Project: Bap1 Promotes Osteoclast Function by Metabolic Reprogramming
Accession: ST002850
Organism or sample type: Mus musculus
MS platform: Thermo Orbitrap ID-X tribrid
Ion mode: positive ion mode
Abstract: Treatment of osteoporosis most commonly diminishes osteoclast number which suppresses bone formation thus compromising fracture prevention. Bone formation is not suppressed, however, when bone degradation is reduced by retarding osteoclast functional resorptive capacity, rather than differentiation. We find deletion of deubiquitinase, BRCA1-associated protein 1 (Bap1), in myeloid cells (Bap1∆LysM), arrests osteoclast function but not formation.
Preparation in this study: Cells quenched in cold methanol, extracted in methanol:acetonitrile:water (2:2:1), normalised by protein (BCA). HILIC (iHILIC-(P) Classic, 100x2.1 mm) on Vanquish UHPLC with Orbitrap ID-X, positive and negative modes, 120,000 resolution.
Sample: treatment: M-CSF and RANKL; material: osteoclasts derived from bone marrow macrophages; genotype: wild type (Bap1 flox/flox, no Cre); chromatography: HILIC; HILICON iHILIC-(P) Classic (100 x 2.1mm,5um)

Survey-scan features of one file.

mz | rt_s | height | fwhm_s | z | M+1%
366.214 | 88 | 5.7e5 | 12 | - | -
276.155 | 88 | 5.5e5 | 7 | - | -
797.451 | 88 | 4.9e5 | 5 | 1 | 38
452.214 | 88 | 4.1e5 | 7 | - | -
275.271 | 88 | 3.4e5 | 7 | - | -
373.208 | 88 | 3.4e5 | 13 | - | -
340.198 | 88 | 3.3e5 | 12 | - | -
374.229 | 88 | 3.2e5 | 8 | - | -
403.219 | 88 | 2.8e5 | 8 | - | -
220.118 | 90 | 9.9e5 | 22 | - | -
571.266 | 90 | 7.2e5 | 5 | - | -
300.290 | 90 | 5.5e5 | 8 | - | -
397.219 | 90 | 5.0e5 | 5 | - | -
134.027 | 90 | 3.8e5 | 12 | - | -
510.256 | 90 | 3.3e5 | 8 | - | -
478.230 | 90 | 3.3e5 | 5 | - | -
173.480 | 90 | 2.9e5 | 7 | - | -
212.095 | 95 | 5.8e5 | 12 | - | -
246.243 | 95 | 4.6e5 | 14 | 1 | 14
168.065 | 96 | 1.9e6 | 9 | 1 | 7
120.066 | 96 | 3.1e5 | 12 | - | -
123.055 | 98 | 3.1e6 | 12 | 1 | 5
298.097 | 98 | 1.5e6 | 14 | 1 | 9
150.055 | 98 | 1.3e6 | 12 | 1 | 7
175.108 | 98 | 5.6e5 | 14 | - | -
272.161 | 98 | 3.3e5 | 29 | - | -
123.055 | 100 | 2.2e6 | 9 | 1 | 7
161.092 | 100 | 4.2e5 | 15 | - | -
205.118 | 100 | 4.0e5 | 14 | - | -
130.086 | 100 | 3.8e5 | 12 | - | -
212.095 | 107 | 6.1e5 | 10 | - | -
387.224 | 107 | 5.5e5 | 19 | 1 | 18
239.114 | 107 | 4.4e5 | 20 | - | -
306.166 | 107 | 2.6e5 | 20 | 1 | 13
175.108 | 108 | 2.2e6 | 15 | 1 | 6
407.193 | 108 | 1.4e6 | 17 | 1 | 21
72.081 | 108 | 3.3e5 | 13 | - | -
283.129 | 108 | 2.9e5 | 17 | - | -
400.219 | 108 | 2.6e5 | 25 | 1 | 21
205.118 | 110 | 1.7e6 | 15 | 1 | 9
